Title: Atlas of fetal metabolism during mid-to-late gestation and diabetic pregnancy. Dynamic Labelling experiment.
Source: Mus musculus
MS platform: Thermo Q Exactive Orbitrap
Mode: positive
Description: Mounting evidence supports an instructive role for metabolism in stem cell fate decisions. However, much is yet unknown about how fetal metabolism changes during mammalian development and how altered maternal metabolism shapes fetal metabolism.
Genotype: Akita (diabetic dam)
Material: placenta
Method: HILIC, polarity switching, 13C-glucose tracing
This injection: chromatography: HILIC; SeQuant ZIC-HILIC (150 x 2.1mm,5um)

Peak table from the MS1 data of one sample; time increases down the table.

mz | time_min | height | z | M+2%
418.8913 | 19.50 | 3.7e3 | - | -
264.1583 | 19.50 | 2.6e3 | - | -
234.9507 | 19.55 | 7.8e3 | - | -
238.1789 | 19.55 | 3.5e3 | - | -
354.2087 | 19.55 | 2.9e3 | - | -
99.0806 | 19.55 | 2.7e3 | - | -
194.1364 | 19.55 | 2.6e3 | - | -
218.1095 | 19.60 | 7.0e3 | - | -
410.0163 | 19.60 | 3.3e3 | - | -
198.1231 | 19.60 | 3.3e3 | - | -
141.1018 | 19.60 | 2.7e3 | - | -
204.1224 | 19.66 | 3.7e3 | - | -
175.9972 | 19.66 | 3.1e3 | - | -
213.1839 | 19.72 | 2.6e3 | - | -
498.8461 | 19.77 | 4.1e3 | - | -
83.0859 | 19.77 | 3.1e3 | - | -
200.1276 | 19.77 | 3.1e3 | - | -
113.0960 | 19.77 | 2.7e3 | - | -
376.8989 | 19.82 | 6.2e3 | - | -
151.0749 | 19.82 | 3.1e3 | - | -
555.8128 | 19.82 | 2.9e3 | - | -
158.0960 | 19.82 | 2.8e3 | - | -
299.9556 | 19.82 | 2.8e3 | - | -
338.9066 | 19.88 | 1.2e4 | - | -
259.9635 | 19.88 | 3.4e3 | - | -
169.0967 | 19.88 | 2.8e3 | - | -
227.2000 | 19.88 | 2.4e3 | - | -
223.9794 | 19.93 | 4.5e3 | - | -
250.9992 | 19.93 | 2.5e3 | - | -
186.9115 | 19.99 | 3.0e3 | - | -
177.1270 | 19.99 | 2.6e3 | - | -
98.0966 | 19.99 | 2.4e3 | - | -
212.1637 | 20.04 | 2.5e3 | - | -
194.0976 | 20.10 | 5.9e3 | - | -
445.1179 | 20.10 | 4.1e3 | - | -
152.0701 | 20.10 | 3.5e3 | - | -
594.8046 | 20.10 | 2.9e3 | - | -
340.9141 | 20.10 | 2.8e3 | - | -
213.1083 | 20.10 | 2.7e3 | - | -
197.1165 | 20.10 | 2.6e3 | - | -
120.0428 | 20.10 | 2.3e3 | - | -
212.1110 | 20.15 | 7.6e3 | - | -
126.0545 | 20.15 | 4.7e3 | - | -
206.0888 | 20.15 | 3.7e3 | - | -
195.9821 | 20.15 | 3.3e3 | - | -
232.1170 | 20.15 | 2.7e3 | - | -
315.9277 | 20.15 | 2.6e3 | - | -
253.1788 | 20.15 | 2.5e3 | - | -
222.9624 | 20.15 | 2.4e3 | - | -
126.0660 | 20.21 | 3.0e3 | - | -
222.9451 | 20.21 | 2.8e3 | - | -
223.0954 | 20.21 | 2.8e3 | - | -
213.1228 | 20.26 | 3.5e3 | - | -
133.0856 | 20.26 | 2.9e3 | - | -
215.0762 | 20.26 | 2.4e3 | - | -
352.9363 | 20.32 | 4.3e3 | - | -
444.8446 | 20.32 | 3.7e3 | - | -
198.0157 | 20.32 | 3.3e3 | - | -
112.1159 | 20.32 | 3.1e3 | - | -
691.7908 | 20.32 | 2.9e3 | - | -
240.9296 | 20.37 | 3.5e3 | - | -
108.0444 | 20.37 | 3.0e3 | - | -
353.9324 | 20.37 | 2.8e3 | - | -
183.1376 | 20.43 | 3.3e3 | - | -
139.0862 | 20.43 | 3.0e3 | - | -
175.9972 | 20.43 | 2.9e3 | - | -
252.0479 | 20.48 | 1.0e4 | - | -
360.9010 | 20.48 | 4.8e3 | - | -
234.0884 | 20.48 | 4.5e3 | - | -
165.0906 | 20.48 | 3.3e3 | - | -
262.1426 | 20.48 | 3.2e3 | - | -
271.2256 | 20.48 | 3.2e3 | - | -
131.0812 | 20.48 | 2.9e3 | - | -
201.1116 | 20.48 | 2.7e3 | - | -
476.8358 | 20.54 | 4.1e3 | - | -
98.0714 | 20.54 | 3.5e3 | - | -
774.7735 | 20.54 | 3.1e3 | - | -
312.8986 | 20.65 | 6.4e3 | - | -
99.0806 | 20.65 | 3.2e3 | - | -
137.0593 | 20.65 | 2.8e3 | - | -
159.0760 | 20.65 | 2.4e3 | - | -
374.9018 | 20.70 | 6.7e4 | - | -
179.9898 | 20.70 | 1.9e4 | - | -
220.1812 | 20.70 | 6.2e3 | - | -
138.0546 | 20.70 | 6.0e3 | - | -
244.9444 | 20.70 | 3.8e3 | - | -
332.1840 | 20.70 | 3.2e3 | - | -
147.0760 | 20.70 | 2.5e3 | - | -
159.0647 | 20.70 | 2.5e3 | - | -
213.0939 | 20.76 | 2.6e4 | - | -
394.8885 | 20.76 | 5.3e3 | - | -
537.1639 | 20.76 | 2.7e3 | - | -
274.9430 | 20.81 | 6.6e4 | - | -
155.9898 | 20.81 | 2.9e4 | - | -
140.9586 | 20.81 | 3.1e3 | - | -
229.1428 | 20.81 | 3.0e3 | - | -
212.1110 | 20.86 | 8.4e3 | - | -
242.1571 | 20.86 | 5.7e3 | - | -
313.9405 | 20.86 | 4.6e3 | - | -
87.0443 | 20.86 | 4.2e3 | - | -
223.1682 | 20.86 | 2.8e3 | - | -
171.1200 | 20.86 | 2.8e3 | - | -
101.0792 | 20.86 | 2.7e3 | - | -
162.0700 | 20.86 | 2.6e3 | - | -
234.0882 | 20.92 | 4.2e3 | - | -
78.0134 | 20.97 | 1.1e4 | - | -
690.7937 | 20.97 | 7.6e3 | - | -
100.0394 | 20.97 | 6.2e3 | - | -
212.0616 | 20.97 | 5.7e3 | - | -
83.0859 | 20.97 | 4.3e3 | - | -
152.0701 | 20.97 | 3.5e3 | - | -
187.0961 | 20.97 | 3.4e3 | - | -
151.0749 | 20.97 | 3.1e3 | - | -
215.0156 | 20.97 | 2.9e3 | - | -
240.1698 | 21.03 | 4.1e3 | - | -
85.0651 | 21.03 | 3.2e3 | - | -
256.0579 | 21.03 | 3.0e3 | - | -
213.1228 | 21.03 | 2.9e3 | - | -
316.9115 | 21.08 | 4.3e3 | - | -
253.1787 | 21.08 | 3.3e3 | - | -
160.9665 | 21.08 | 3.0e3 | - | -
213.1838 | 21.08 | 2.6e3 | - | -
255.2305 | 21.14 | 3.0e3 | - | -
786.7798 | 21.19 | 3.4e3 | - | -
134.0809 | 21.19 | 2.6e3 | - | -
251.9772 | 21.24 | 1.3e4 | - | -
156.9864 | 21.24 | 1.2e4 | - | -
127.0500 | 21.24 | 6.4e3 | - | -
185.1168 | 21.24 | 4.1e3 | - | -
140.0130 | 21.24 | 3.2e3 | - | -
344.2266 | 21.24 | 3.1e3 | - | -
222.9624 | 21.24 | 3.0e3 | - | -
299.9557 | 21.24 | 2.9e3 | - | -
231.1333 | 21.24 | 2.7e3 | - | -
120.0555 | 21.24 | 2.7e3 | - | -
133.0856 | 21.24 | 2.4e3 | - | -
96.0238 | 21.30 | 1.8e4 | - | -
180.0022 | 21.30 | 1.3e4 | - | -
277.0938 | 21.30 | 5.5e3 | - | -
431.8891 | 21.30 | 5.3e3 | - | -
158.1647 | 21.30 | 2.9e3 | - | -
140.1066 | 21.30 | 2.5e3 | - | -
416.8703 | 21.35 | 8.4e3 | - | -
496.8680 | 21.35 | 5.1e3 | - | -
368.8936 | 21.35 | 5.0e3 | - | -
157.1219 | 21.35 | 4.8e3 | - | -
274.9307 | 21.35 | 4.0e3 | - | -
184.0633 | 21.35 | 3.8e3 | - | -
373.9436 | 21.35 | 3.7e3 | - | -
98.0714 | 21.35 | 3.0e3 | - | -
311.9437 | 21.41 | 4.2e4 | - | -
293.9331 | 21.41 | 1.7e4 | - | -
318.9375 | 21.41 | 1.3e4 | - | -
277.9564 | 21.41 | 9.1e3 | - | -
234.9668 | 21.41 | 7.7e3 | - | -
89.0712 | 21.41 | 7.3e3 | - | -
329.9540 | 21.41 | 4.6e3 | - | -
275.9224 | 21.41 | 3.8e3 | - | -
663.9646 | 21.41 | 3.7e3 | - | -
573.8183 | 21.41 | 3.6e3 | - | -
280.1201 | 21.41 | 3.2e3 | - | -
378.8989 | 21.46 | 2.1e4 | 1 | -
250.9933 | 21.46 | 1.2e4 | - | -
162.0449 | 21.46 | 1.2e4 | - | -
300.9214 | 21.46 | 8.0e3 | - | -
423.1809 | 21.46 | 7.7e3 | - | -
353.9197 | 21.46 | 6.1e3 | - | -
438.8823 | 21.46 | 5.8e3 | - | -
471.8812 | 21.46 | 4.5e3 | - | -
290.9168 | 21.46 | 4.1e3 | - | -
149.0956 | 21.46 | 3.7e3 | - | -
315.9277 | 21.46 | 3.5e3 | - | -
472.8655 | 21.46 | 3.4e3 | - | -
410.0164 | 21.46 | 3.3e3 | - | -
240.1219 | 21.46 | 2.9e3 | - | -
555.8128 | 21.46 | 2.5e3 | - | -
212.1050 | 21.52 | 4.5e4 | - | -
120.1018 | 21.52 | 3.2e4 | - | -
262.1233 | 21.52 | 4.7e3 | - | -
532.8312 | 21.52 | 4.0e3 | - | -
176.0913 | 21.52 | 3.9e3 | - | -
148.0600 | 21.52 | 3.6e3 | - | -
313.9325 | 21.52 | 3.6e3 | - | -
367.9098 | 21.52 | 3.5e3 | - | -
174.1118 | 21.52 | 3.2e3 | - | -
159.0760 | 21.52 | 3.1e3 | - | -
194.1363 | 21.52 | 3.0e3 | - | -
652.8389 | 21.52 | 2.8e3 | - | -
811.7369 | 21.52 | 2.7e3 | - | -
676.7970 | 21.52 | 2.6e3 | - | -
346.9805 | 21.57 | 7.3e3 | - | -
450.0086 | 21.57 | 5.1e3 | - | -
569.9538 | 21.57 | 4.9e3 | - | -
394.8751 | 21.57 | 4.7e3 | - | -
240.1698 | 21.57 | 3.6e3 | - | -
687.9226 | 21.57 | 3.6e3 | - | -
276.9061 | 21.57 | 3.3e3 | - | -
282.9242 | 21.57 | 2.8e3 | - | -
220.1319 | 21.57 | 2.7e3 | - | -
449.8992 | 21.57 | 2.5e3 | - | -
